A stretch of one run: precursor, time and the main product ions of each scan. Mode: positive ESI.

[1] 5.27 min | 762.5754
strong (>30%): 704.5210
medium (5-30%): 762.5737 184.0732
weak (<5%): 577.5156

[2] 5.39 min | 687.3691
strong (>30%): 546.4590
medium (5-30%): 392.2863 391.2856
weak (<5%): 545.4623 280.1614 279.1601 205.0811 184.0685 149.0230

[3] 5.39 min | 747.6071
strong (>30%): 689.5563 575.5021
medium (5-30%): 730.5406 184.0719
weak (<5%): 731.5432 562.4937 339.2899

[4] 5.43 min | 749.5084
strong (>30%): 749.5167
medium (5-30%): 622.4016 577.5161 564.5071 547.4744 476.3148
weak (<5%): 730.5413 709.4127 691.5800 638.2477 563.5115 550.4924 549.4833 548.4760 477.3181 476.2471 417.2399 388.2868 387.2932 363.2528 362.2447 184.0729

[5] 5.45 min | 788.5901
strong (>30%): 730.5378
medium (5-30%): 788.5911 184.0732
weak (<5%): 599.5034

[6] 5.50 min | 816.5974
strong (>30%): 799.5470 363.2892 339.2894
medium (5-30%): 781.5361 627.5320 365.3044 337.2730
weak (<5%): 763.5253 391.3197 389.3044 313.2723 311.2573 184.0717

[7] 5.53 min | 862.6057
strong (>30%): 862.6046 804.5524
medium (5-30%): 184.0728
weak (<5%): 602.5242

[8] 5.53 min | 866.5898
strong (>30%): 866.5981 589.5185
medium (5-30%): 849.5570 808.5791 387.2883 365.3056 363.2907
weak (<5%): 831.5483 781.5559 413.3072 389.3048 339.2879 184.0728

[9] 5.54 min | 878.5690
strong (>30%): 878.5618 601.5178
medium (5-30%): 861.5518 184.0730

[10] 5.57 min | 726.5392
strong (>30%): 726.5359
medium (5-30%): 718.5364 537.4868 184.0723
weak (<5%): 711.4777 683.4006 667.4750 667.4345 585.4791 584.4889 571.4805 543.4810 543.4367 521.4554 429.1761 429.1601

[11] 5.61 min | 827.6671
strong (>30%): 827.6620
medium (5-30%): 184.0722
weak (<5%): 809.6659 809.5897 767.5396 654.5557 626.5180 599.5022 340.2913

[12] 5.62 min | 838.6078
strong (>30%): 780.5522
medium (5-30%): 838.6019 653.5394 184.0720

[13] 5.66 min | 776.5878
strong (>30%): 718.5385
medium (5-30%): 776.5800 340.2931 339.2895 184.0727
weak (<5%): 758.5418

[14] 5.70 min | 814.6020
strong (>30%): 814.5973 756.5557
medium (5-30%): 184.0723
weak (<5%): 629.5372

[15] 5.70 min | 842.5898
strong (>30%): 842.5966 825.5649 389.3049 339.2902
medium (5-30%): 807.5539 653.5510
weak (<5%): 789.5465 784.5968 184.0755

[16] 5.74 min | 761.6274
strong (>30%): 703.5735
medium (5-30%): 761.6221 184.0728
weak (<5%): 576.5054

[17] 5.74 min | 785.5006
strong (>30%): 725.5540 600.5025
medium (5-30%): 783.0165 726.4978 666.4877 644.5284 599.5071 542.4843 314.2780 184.0717
weak (<5%): 725.5103 666.4600 542.5081 313.2728

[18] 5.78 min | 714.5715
strong (>30%): 573.4875
medium (5-30%): 703.5741 184.0727
weak (<5%): 706.5389 704.5779 666.4821 542.4893

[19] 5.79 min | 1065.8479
strong (>30%): 725.5552 703.5741
medium (5-30%): 1065.8579 726.5596 704.5807 666.4830 184.0731
weak (<5%): 667.4856 542.4886

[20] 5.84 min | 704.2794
strong (>30%): 185.0756 184.0726
medium (5-30%): 702.3286 686.5668 125.0000
weak (<5%): 86.0972

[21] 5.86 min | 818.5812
strong (>30%): 818.5735 365.3050 339.2895
medium (5-30%): 801.5609 184.0729
weak (<5%): 783.5522 765.5399 629.5519 367.3197 337.2747

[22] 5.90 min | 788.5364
strong (>30%): 788.5360 647.4993 603.5336

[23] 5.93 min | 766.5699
strong (>30%): 766.5752 577.5192
medium (5-30%): 184.0727
weak (<5%): 749.5331 625.5110

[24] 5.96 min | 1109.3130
strong (>30%): 754.5370 732.5549
medium (5-30%): 1109.3160 755.5403 733.5578 695.4630 184.0725
weak (<5%): 571.4690

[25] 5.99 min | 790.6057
strong (>30%): 732.5543
medium (5-30%): 790.6036 605.5411 184.0728
weak (<5%): 649.5179 369.3519

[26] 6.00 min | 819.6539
strong (>30%): 732.5545
medium (5-30%): 761.5742 184.0729

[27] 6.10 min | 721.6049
strong (>30%): 185.0757 184.0727
medium (5-30%): 719.2518 125.0000
weak (<5%): 86.0978

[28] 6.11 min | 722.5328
strong (>30%): 185.0761 184.0729
medium (5-30%): 581.4902 362.2457 361.2738 186.0771
weak (<5%): 720.2466 484.2817 124.9994

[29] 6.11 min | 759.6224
strong (>30%): 185.0748 184.0725
medium (5-30%): 757.1490 184.9621 124.9998
weak (<5%): 576.5084 523.3574 86.0980

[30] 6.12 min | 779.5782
strong (>30%): 779.5675 759.5703 758.5702 721.5555 638.5167 184.0729
medium (5-30%): 760.5779 720.5576
weak (<5%): 597.4792 185.0774

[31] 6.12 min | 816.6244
strong (>30%): 758.5682
medium (5-30%): 627.5317 184.0726

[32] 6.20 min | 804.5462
strong (>30%): 746.5693 184.0731
weak (<5%): 784.5908 745.4818 621.4868

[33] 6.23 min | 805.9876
strong (>30%): 748.5760 747.5720 623.4987 184.0732
medium (5-30%): 784.5927 747.4863 601.5212
weak (<5%): 804.0047 786.6047 785.5891 746.5767 746.5519 538.3068 464.2495 185.0759 146.9825

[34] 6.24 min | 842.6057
strong (>30%): 784.5870 184.0729
weak (<5%): 839.9356 701.5468

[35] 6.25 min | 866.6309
strong (>30%): 866.6307 808.5871
medium (5-30%): 184.0733
weak (<5%): 809.5875 681.5750

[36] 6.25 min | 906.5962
strong (>30%): 906.5846 629.5483
medium (5-30%): 889.5846
weak (<5%): 627.5353 341.3043

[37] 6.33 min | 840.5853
strong (>30%): 655.5602
medium (5-30%): 782.5731 654.5527 653.5505

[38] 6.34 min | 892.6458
strong (>30%): 892.6448
medium (5-30%): 834.6024 184.0728

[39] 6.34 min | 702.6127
strong (>30%): 540.5345 522.5237
medium (5-30%): 284.2950
weak (<5%): 684.5804 504.5067 302.3056 266.2837 256.2628

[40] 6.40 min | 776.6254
strong (>30%): 718.5762 591.5353
medium (5-30%): 635.5467 184.0726
weak (<5%): 625.5210 607.4992 592.5424 577.5176 415.2827 362.2791 186.0759 185.0767

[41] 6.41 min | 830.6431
strong (>30%): 772.5861
medium (5-30%): 184.0726
weak (<5%): 771.4740 631.5560

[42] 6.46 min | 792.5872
strong (>30%): 651.5333
medium (5-30%): 734.5701 607.5569 184.0726
weak (<5%): 652.5403 606.5533

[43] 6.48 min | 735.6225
strong (>30%): 185.0749 184.0725
medium (5-30%): 733.2272 497.3420 184.9610 124.9996
weak (<5%): 552.5039 496.3395 479.3331 478.3282 184.8556 166.0627 86.0976

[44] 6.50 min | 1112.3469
strong (>30%): 760.5938 756.5591 734.5710
medium (5-30%): 1112.3459 818.6143 783.5916 782.5779 768.6021 762.5838 761.6091 761.5698 760.6277 757.5724 756.5255 736.5796 735.6020 735.5792 708.5511 698.4864 184.0697
weak (<5%): 731.5834

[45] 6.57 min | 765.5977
strong (>30%): 765.5951 625.5198 580.5379
medium (5-30%): 186.0767 184.0727
weak (<5%): 624.5278 579.5336 341.3013 187.0807 185.0772

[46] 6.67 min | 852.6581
strong (>30%): 794.6055
medium (5-30%): 751.5562 711.5953 653.5522 184.0732
weak (<5%): 751.5295 750.5302 667.5618 628.5378 579.5316

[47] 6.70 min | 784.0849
strong (>30%): 184.0726
medium (5-30%): 185.0748
weak (<5%): 782.5616 766.6300 599.5103 124.9994

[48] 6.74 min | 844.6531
strong (>30%): 786.6017
medium (5-30%): 844.6490 184.0731
weak (<5%): 787.6049

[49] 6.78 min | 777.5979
strong (>30%): 636.5434 391.2811 390.2779 388.2938 387.2906
medium (5-30%): 759.5515 719.5809 635.5387 511.3030 510.3011 417.2952 416.2927 362.2779 361.2729 184.0730
weak (<5%): 775.0917 637.5540 592.5488 292.3003 186.0778 185.0754

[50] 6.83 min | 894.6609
strong (>30%): 894.6614
medium (5-30%): 836.6176 184.0726
weak (<5%): 837.6240 793.5643

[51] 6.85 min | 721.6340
strong (>30%): 185.0753 184.0726
medium (5-30%): 719.2893 124.9999
weak (<5%): 580.5276 483.3615 86.0975

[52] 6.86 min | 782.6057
strong (>30%): 782.5966
medium (5-30%): 641.5486 627.5349 184.0728
weak (<5%): 642.5517 341.3091

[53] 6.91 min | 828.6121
strong (>30%): 828.6223
medium (5-30%): 770.6009 687.5908 643.5641 604.5417 184.0730
weak (<5%): 810.6664 769.5972 769.5558 768.5842 768.5531 727.5496 629.5436 628.5353 627.5290 603.5374 315.2669 297.2541 185.0773

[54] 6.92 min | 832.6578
strong (>30%): 832.6601 774.5986
medium (5-30%): 747.6154 745.5540 604.5342 184.0732
weak (<5%): 691.5823 691.5579

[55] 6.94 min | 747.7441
strong (>30%): 185.0751 184.0725
medium (5-30%): 745.2222 606.5441 124.9997
weak (<5%): 605.5392 604.5373 564.5421 509.3794 86.0975

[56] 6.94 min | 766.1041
strong (>30%): 625.5359 388.2917
medium (5-30%): 723.4991 624.5383 581.5443 580.5292 389.2968 387.2898 380.2829 379.2800 378.2766 362.2800 361.2759
weak (<5%): 747.6214 603.5460 511.3013 406.2975 405.2919 404.2973 363.2775 184.0733 164.0084

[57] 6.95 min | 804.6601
strong (>30%): 746.6044
medium (5-30%): 804.6520 184.0729
weak (<5%): 747.6115 619.5664

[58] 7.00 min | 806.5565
strong (>30%): 748.6138 665.5479
medium (5-30%): 747.6113 651.5333 184.0722
weak (<5%): 621.5770 185.0742

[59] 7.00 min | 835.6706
strong (>30%): 835.6592
medium (5-30%): 494.3035 184.0727
weak (<5%): 776.5358 775.5380 762.5964 748.6122 734.5499 652.5468 651.5370 611.5401 225.0992

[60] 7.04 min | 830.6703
strong (>30%): 772.6213
medium (5-30%): 830.6718 184.0729

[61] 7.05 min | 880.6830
strong (>30%): 822.6360
medium (5-30%): 880.6912 762.5978 184.0721
weak (<5%): 823.6448 763.6063

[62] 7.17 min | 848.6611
strong (>30%): 848.6535
medium (5-30%): 790.6226 184.0733
weak (<5%): 811.6669 789.6206 185.0744

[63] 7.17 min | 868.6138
strong (>30%): 868.6189 683.5948
medium (5-30%): 811.6736 810.6482
weak (<5%): 810.6117 810.5701 808.5065 341.3057 184.0745

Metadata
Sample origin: Mus musculus
Sample: method: QTOF positive mode; material: macrophages; genotype: RAGE knockout; treatment: adipocyte conditioned medium, BSA
Data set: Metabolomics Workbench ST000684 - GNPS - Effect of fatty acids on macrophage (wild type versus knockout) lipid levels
